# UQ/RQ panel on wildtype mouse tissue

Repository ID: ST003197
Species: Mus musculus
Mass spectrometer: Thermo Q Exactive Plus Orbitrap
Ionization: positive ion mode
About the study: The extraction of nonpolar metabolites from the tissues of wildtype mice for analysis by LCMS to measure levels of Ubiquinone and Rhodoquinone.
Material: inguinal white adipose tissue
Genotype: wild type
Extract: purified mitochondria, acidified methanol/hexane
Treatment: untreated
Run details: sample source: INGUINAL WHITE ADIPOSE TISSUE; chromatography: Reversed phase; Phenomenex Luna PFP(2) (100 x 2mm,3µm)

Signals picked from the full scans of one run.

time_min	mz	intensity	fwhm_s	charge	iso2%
4.49	636.387	5.6e4	2	-	-
4.50	716.233	6.5e4	3	1	57
4.50	743.586	3.8e4	4	-	-
4.50	772.489	2.7e4	4	-	-
4.50	693.453	1.8e4	4	-	-
4.51	893.591	6.2e4	3	-	-
4.51	733.405	5.2e4	4	-	-
4.51	923.765	5.1e4	3	-	-
4.51	728.460	4.6e4	7	-	-
4.51	627.450	4.4e4	4	-	-
4.51	795.531	4.1e4	2	-	-
4.51	763.563	2.6e4	3	-	-
4.51	842.685	2.5e4	3	-	-
4.51	630.471	1.9e4	4	-	-
4.51	735.073	1.8e4	3	-	-
4.52	820.705	6.2e4	6	-	-
4.52	803.598	5.8e4	4	-	-
4.52	609.570	5.2e4	14	-	-
4.52	606.562	5.1e4	7	-	-
4.52	749.516	5.1e4	5	-	-
4.52	750.526	4.4e4	4	-	-
4.52	720.632	4.3e4	5	-	-
4.52	959.775	3.9e4	6	-	-
4.52	709.638	2.8e4	7	-	-
4.52	713.060	1.8e4	9	-	-
4.52	905.617	1.7e4	4	-	-
4.53	730.566	6.1e4	5	-	-
4.53	678.593	6.1e4	15	-	-
4.53	856.658	5.7e4	4	-	-
4.53	648.588	5.5e4	4	-	-
4.53	622.580	5.5e4	11	-	-
4.53	664.592	5.5e4	4	1	-
4.53	801.655	5.3e4	7	-	-
4.53	878.743	5.1e4	5	1	-
4.53	857.680	4.9e4	5	-	-
4.53	702.545	4.8e4	8	-	-
4.53	914.737	4.7e4	9	-	-
4.53	732.544	4.6e4	8	-	-
4.53	662.566	4.6e4	4	-	-
4.53	629.554	4.5e4	6	1	-
4.53	717.555	4.4e4	9	-	-
4.53	855.707	4.2e4	5	-	-
4.53	803.611	4.1e4	5	-	-
4.53	862.612	4.1e4	6	1	-
4.53	626.578	3.9e4	9	-	-
4.53	809.691	3.7e4	9	-	-
4.53	713.585	3.6e4	10	-	-
4.53	900.777	3.6e4	9	-	-
4.53	623.571	3.4e4	7	-	-
4.53	618.515	3.1e4	5	-	-
4.53	821.726	3.0e4	4	-	-
4.53	739.649	3.0e4	4	-	-
4.53	686.188	3.0e4	4	1	53
4.53	812.507	2.9e4	6	-	-
4.53	723.636	2.7e4	10	-	-
4.53	627.547	2.3e4	9	-	-
4.53	900.658	2.1e4	14	-	-
4.53	651.603	2.0e4	4	-	-
4.53	725.645	1.9e4	5	-	-
4.54	916.678	6.4e4	2	-	-
4.54	917.700	6.1e4	18	-	-
4.54	872.753	5.9e4	4	-	-
4.54	802.619	5.9e4	6	-	-
4.54	696.600	5.8e4	10	-	-
4.54	761.592	5.7e4	7	-	-
4.54	874.779	5.7e4	3	-	-
4.54	924.754	5.6e4	10	-	-
4.54	778.669	5.6e4	6	-	-
4.54	800.640	5.6e4	4	-	-
4.54	766.663	5.6e4	9	-	-
4.54	729.606	5.5e4	5	-	-
4.54	828.652	5.4e4	4	-	-
4.54	774.605	5.4e4	7	-	-
4.54	742.595	5.3e4	3	-	-
4.54	780.675	5.2e4	9	-	-
4.54	756.616	5.2e4	4	-	-
4.54	826.679	5.2e4	7	-	-
4.54	740.623	5.2e4	4	-	-
4.54	710.645	5.1e4	5	-	-
4.54	682.618	5.0e4	4	-	-
4.54	754.663	4.8e4	3	-	-
4.54	885.703	4.7e4	11	-	-
4.54	789.609	4.6e4	4	-	-
4.54	741.613	4.3e4	6	-	-
4.54	980.794	4.2e4	5	-	-
4.54	933.696	4.2e4	9	-	-
4.54	668.524	4.1e4	6	-	-
4.54	775.570	4.0e4	9	-	-
4.54	846.620	4.0e4	11	1	71
4.54	733.552	4.0e4	20	-	-
4.54	874.620	3.7e4	5	-	-
4.54	767.655	3.6e4	6	-	-
4.54	948.766	3.3e4	4	-	-
4.54	970.748	3.2e4	4	-	-
4.54	951.756	2.8e4	7	-	-
4.54	981.781	2.7e4	4	-	-
4.54	947.756	2.6e4	6	-	-
4.54	997.791	2.4e4	6	-	-
4.54	677.593	2.3e4	6	-	-
4.54	879.608	2.0e4	5	-	-
4.54	749.409	1.9e4	4	-	-
4.54	704.510	1.8e4	5	-	-
4.54	823.582	1.4e4	4	-	-
4.55	616.567	6.3e4	6	-	-
4.55	708.634	6.1e4	8	-	-
4.55	815.660	5.9e4	10	-	-
4.55	876.645	5.6e4	5	-	-
4.55	934.718	5.5e4	7	1	-
4.55	952.775	5.1e4	7	-	-
4.55	666.609	4.8e4	12	1	76
4.55	891.688	4.8e4	7	-	-
4.55	675.515	4.5e4	4	-	-
4.55	777.538	4.0e4	2	-	-
4.55	825.662	4.0e4	6	-	-
4.55	745.461	4.0e4	2	-	-
4.55	884.700	3.9e4	15	-	-
4.55	625.584	3.6e4	9	-	-
4.55	974.753	3.5e4	5	-	-
4.55	875.635	3.3e4	4	-	-
4.55	929.719	3.3e4	7	-	-
4.55	669.537	3.0e4	7	-	-
4.55	973.756	3.0e4	4	-	-
4.55	881.614	2.8e4	2	-	-
4.55	901.663	2.7e4	22	-	-
4.55	988.749	2.3e4	6	-	-
4.56	871.716	6.3e4	8	-	-
4.56	640.582	4.1e4	4	-	-
4.56	639.590	2.0e4	2	-	-
4.57	834.723	5.3e4	6	-	-
4.57	629.484	5.1e4	6	-	-
4.57	908.734	4.9e4	9	-	-
4.57	849.591	3.3e4	3	-	-
4.57	677.444	2.8e4	4	-	-
4.57	635.457	2.6e4	4	-	-
4.57	617.483	2.6e4	3	-	-
4.58	614.630	5.9e4	9	-	-
4.58	600.465	4.5e4	8	-	-
4.58	733.645	3.3e4	4	-	-
4.58	618.338	3.0e4	2	1	-
4.58	643.380	3.0e4	3	1	-
4.59	892.742	4.9e4	3	-	-
4.59	609.308	4.2e4	3	-	-
4.59	748.549	2.9e4	10	-	-
4.59	978.787	2.7e4	7	-	-
4.59	682.465	2.6e4	2	-	-
4.60	640.574	3.9e4	4	-	-
4.60	784.646	3.6e4	4	-	-
4.60	627.442	3.2e4	6	-	-
4.60	671.446	3.1e4	6	-	-
4.61	631.575	5.4e4	2	-	-
4.61	630.571	5.2e4	4	-	-
4.61	937.731	4.1e4	5	-	-
4.61	798.656	3.7e4	3	-	-
4.61	842.695	3.4e4	4	-	-
4.61	756.631	3.2e4	6	-	-
4.61	796.676	2.9e4	4	-	-
4.61	697.593	2.5e4	5	-	-
4.61	684.562	2.5e4	4	-	-
4.61	820.584	1.6e4	4	-	-
4.62	729.614	5.4e4	4	-	-
4.62	938.763	4.6e4	4	-	-
4.62	781.654	3.9e4	2	-	-
4.62	782.658	3.8e4	4	-	-
4.62	727.587	3.6e4	4	-	-
4.62	902.685	2.8e4	6	-	-
4.62	797.530	2.7e4	2	-	-
4.62	655.488	2.2e4	2	-	-
4.63	864.728	5.8e4	4	-	-
4.63	615.582	5.6e4	4	-	-
4.63	924.776	5.0e4	4	-	-
4.63	876.673	4.7e4	3	-	-
4.63	672.521	4.6e4	6	-	-
4.63	658.505	4.2e4	4	-	-
4.63	943.734	4.1e4	5	-	-
4.63	743.626	3.8e4	5	-	-
4.63	634.982	3.4e4	2	1	-
4.63	771.646	3.2e4	4	-	-
4.63	611.547	3.1e4	2	-	-
4.63	621.972	2.0e4	2	-	-
4.63	617.496	1.8e4	2	-	-
4.64	909.718	6.5e4	4	-	-
4.64	612.620	6.5e4	7	-	-
4.64	800.629	6.3e4	3	1	-
4.64	863.615	5.8e4	4	-	-
4.64	721.645	5.2e4	2	-	-
4.64	891.702	5.1e4	6	-	-
4.64	777.556	4.8e4	5	-	-
4.64	848.723	4.4e4	4	-	-
4.64	890.735	4.4e4	4	-	-
4.64	966.745	3.7e4	4	-	-
4.64	805.573	3.7e4	4	-	-
4.64	881.746	3.7e4	4	-	-
4.64	850.717	3.7e4	4	-	-
4.64	914.719	3.5e4	4	-	-
4.64	783.654	3.4e4	9	-	-
4.64	716.554	3.3e4	3	-	-
4.64	632.474	3.1e4	3	-	-
4.64	970.746	3.1e4	4	-	-
4.64	746.532	2.7e4	3	-	-
4.64	835.562	2.6e4	7	-	-
4.64	660.488	2.5e4	5	-	-
4.64	690.613	1.9e4	4	-	-
4.65	796.535	6.2e4	5	-	-
4.65	932.728	3.8e4	7	-	-
4.66	725.501	6.5e4	2	-	-
4.66	740.650	4.4e4	3	-	-
4.67	811.350	6.2e4	6	-	-
4.67	810.357	6.1e4	6	-	-
4.69	836.721	4.5e4	11	-	-
4.70	606.384	5.5e4	5	-	-
4.70	665.020	4.7e4	6	-	-
4.71	788.628	6.6e4	8	-	-
4.71	767.576	5.4e4	4	-	-
4.71	850.379	5.3e4	6	-	-
4.71	765.384	4.6e4	5	-	-
4.71	842.663	4.2e4	5	-	-
4.72	702.613	6.5e4	4	-	-
4.72	730.421	5.6e4	8	-	-
4.72	845.619	5.6e4	5	-	-
4.72	855.331	5.5e4	5	-	-
4.72	756.345	4.8e4	5	1	-
4.72	749.528	4.0e4	6	-	-
4.72	933.704	3.9e4	7	-	-
4.72	643.368	3.2e4	9	-	-
4.73	948.750	5.3e4	5	-	-
4.73	777.562	5.2e4	3	-	-
4.74	796.545	5.2e4	2	-	-
4.74	621.436	4.2e4	2	-	-
4.75	813.624	5.1e4	2	-	-
4.75	787.606	5.1e4	5	-	-
4.75	611.461	4.9e4	4	-	-
4.75	605.520	4.8e4	4	-	-
4.75	662.441	4.8e4	3	-	-
4.75	810.558	3.6e4	7	-	-
4.75	760.204	3.5e4	3	1	-
4.75	641.470	2.5e4	2	-	-
4.75	626.579	2.4e4	8	-	-
4.76	639.490	5.0e4	4	-	-
4.76	636.594	3.7e4	2	-	-
4.76	748.556	3.0e4	6	-	-
4.76	656.511	2.5e4	15	-	-
4.76	980.789	2.2e4	4	-	-
4.76	664.019	1.5e4	4	-	-
4.77	778.696	4.7e4	2	-	-
4.77	650.613	4.2e4	7	-	-
4.77	826.691	3.6e4	9	-	-
4.77	984.760	3.4e4	5	-	-
4.77	735.541	3.4e4	7	-	-
4.78	925.724	6.2e4	4	-	-
4.78	960.753	6.0e4	5	1	-
4.78	899.714	5.7e4	6	1	76
4.78	933.713	5.6e4	2	-	-
4.78	927.729	5.4e4	8	-	-
4.78	926.744	5.4e4	6	-	-
4.78	852.701	5.1e4	6	1	106
4.78	957.721	5.0e4	4	1	-
4.78	631.569	5.0e4	14	-	-
4.78	670.528	4.9e4	6	-	-
4.78	914.721	4.7e4	8	-	-
4.78	722.654	4.5e4	7	1	-
4.78	966.720	4.3e4	3	-	-
4.78	758.643	4.2e4	5	-	-
4.78	642.504	4.0e4	12	-	-
4.78	689.521	3.9e4	5	1	-
4.78	724.626	3.8e4	3	-	-
4.78	686.546	3.8e4	4	-	-
4.78	826.674	3.4e4	5	-	-
4.78	760.558	3.1e4	7	-	-
4.78	747.568	3.0e4	5	-	-
4.78	720.659	3.0e4	4	-	-
4.78	986.779	2.9e4	4	-	-
4.78	983.733	2.6e4	3	-	-
4.78	779.682	2.0e4	7	-	-
4.78	636.996	1.8e4	2	-	-
4.78	667.626	1.8e4	5	-	-
4.78	713.444	1.5e4	5	-	-
4.78	743.443	1.4e4	6	-	-
4.79	845.640	6.4e4	4	-	-
4.79	923.755	6.0e4	7	-	-
4.79	816.672	5.9e4	7	1	-
4.79	962.779	5.6e4	4	-	-
4.79	843.699	4.8e4	2	-	-
4.79	771.666	4.8e4	2	-	-
4.79	851.740	4.6e4	5	-	-
4.79	781.581	4.6e4	5	-	-
4.79	635.451	4.6e4	4	-	-
4.79	877.756	4.6e4	4	-	-
4.79	944.742	4.5e4	7	-	-
4.79	959.733	4.5e4	12	-	-
4.79	804.687	4.5e4	2	1	-
4.79	801.627	4.3e4	5	-	-
4.79	967.744	4.3e4	4	-	-
4.79	742.618	3.7e4	10	-	-
4.79	694.635	3.6e4	9	-	-
4.79	687.563	3.6e4	4	-	-
4.79	732.615	3.6e4	2	-	-
4.79	952.753	3.6e4	7	-	-
4.79	969.740	3.5e4	5	1	-
4.79	684.601	3.4e4	4	-	-
4.79	766.677	3.0e4	2	-	-
4.79	752.654	2.9e4	5	-	-
4.79	777.660	2.8e4	4	-	-
4.79	988.776	2.0e4	3	-	-
4.79	718.642	1.9e4	4	-	-
4.80	870.723	6.6e4	6	-	-
4.80	835.605	6.1e4	4	-	-
4.80	630.494	5.0e4	4	-	-
4.80	624.607	4.8e4	9	-	-
4.80	692.655	4.6e4	7	1	-
4.80	774.675	4.5e4	3	-	-
4.80	954.761	3.7e4	4	-	-
4.80	780.700	3.7e4	5	-	-
4.80	649.610	1.9e4	4	-	-
4.80	655.569	1.7e4	4	-	-
4.80	637.374	1.3e4	2	-	-
4.81	904.765	6.5e4	9	-	-
4.81	832.716	6.0e4	8	-	-
4.81	679.468	5.9e4	12	-	-
4.81	621.422	5.6e4	2	-	-
4.81	943.723	3.8e4	4	-	-
4.81	951.708	3.4e4	7	-	-
4.81	613.623	3.3e4	7	-	-
4.81	798.661	3.2e4	5	-	-
4.81	768.655	2.8e4	10	-	-
4.81	673.484	2.7e4	3	-	-
4.81	753.650	2.3e4	4	-	-
4.81	622.414	2.2e4	2	-	-
4.81	719.542	2.1e4	7	-	-
4.81	818.469	1.8e4	4	-	-
4.81	608.584	1.8e4	6	-	-
4.81	978.770	1.7e4	8	-	-
4.81	720.530	1.4e4	7	-	-
4.82	703.538	5.9e4	6	-	-
4.82	930.782	5.4e4	8	-	-
4.82	616.575	4.1e4	7	-	-
4.82	798.674	3.2e4	9	-	-
4.83	740.644	6.2e4	6	1	-
4.83	644.497	6.0e4	216	-	-
4.83	843.687	5.9e4	5	-	-
4.83	875.714	5.1e4	6	-	-
4.83	672.516	4.9e4	12	-	-
4.83	824.686	4.5e4	3	1	-
4.83	619.532	4.2e4	5	-	-
4.83	640.591	3.7e4	7	-	-
4.83	641.593	3.5e4	10	-	-
4.83	651.546	3.3e4	4	-	-
4.83	724.648	3.3e4	8	-	-
4.83	697.522	2.9e4	3	-	-
4.84	672.615	6.5e4	4	-	-
4.84	823.687	5.1e4	11	-	-
4.84	865.649	4.7e4	5	-	-
4.84	609.596	4.4e4	7	-	-
4.84	713.624	4.3e4	7	-	-
4.84	962.769	4.2e4	6	-	-
4.84	854.715	3.4e4	4	-	-
4.85	837.584	5.6e4	6	1	-
4.85	730.653	5.3e4	4	-	-
4.85	717.549	4.1e4	10	-	-
4.85	733.494	4.0e4	5	-	-
4.85	847.619	4.0e4	5	-	-
4.85	905.650	3.9e4	9	-	-
4.85	774.552	3.7e4	9	-	-
4.85	931.674	3.6e4	10	-	-
4.85	918.705	3.6e4	5	-	-
4.85	727.614	2.9e4	8	-	-
4.85	767.667	2.6e4	5	-	-
4.85	873.702	2.5e4	4	-	-
4.85	728.618	2.4e4	6	-	-
4.85	761.564	2.3e4	7	-	-
4.85	601.540	2.2e4	8	-	-
4.85	970.746	1.7e4	4	-	-
4.85	797.373	1.5e4	3	-	-
4.85	674.625	1.5e4	3	-	-
4.85	747.545	1.5e4	6	-	-
4.86	712.619	3.9e4	4	-	-
4.86	815.664	3.3e4	8	-	-
4.86	788.594	2.7e4	6	-	-
4.86	782.657	2.1e4	2	-	-
4.87	762.683	6.5e4	6	1	-
4.87	902.742	6.1e4	6	1	-
4.87	804.696	5.5e4	5	1	-
4.87	753.512	3.0e4	3	-	-
4.87	667.456	2.9e4	4	-	-
4.88	629.500	2.2e4	5	-	-
4.88	838.710	1.7e4	3	-	-
4.89	606.590	4.2e4	6	-	-
4.89	789.619	3.6e4	8	-	-
4.89	809.632	3.5e4	4	-	-
4.90	633.547	2.7e4	4	-	-
4.90	645.499	2.5e4	46	-	-
4.90	817.473	2.4e4	12	-	-
4.90	777.565	2.3e4	8	-	-
4.90	640.585	2.1e4	17	-	-
4.91	607.532	5.8e4	6	-	-
4.91	753.527	4.2e4	6	-	-
4.91	954.773	3.4e4	7	-	-
4.91	626.589	2.7e4	4	-	-
4.91	743.630	2.7e4	5	-	-
4.91	625.597	2.6e4	11	-	-
4.91	980.804	2.0e4	10	-	-
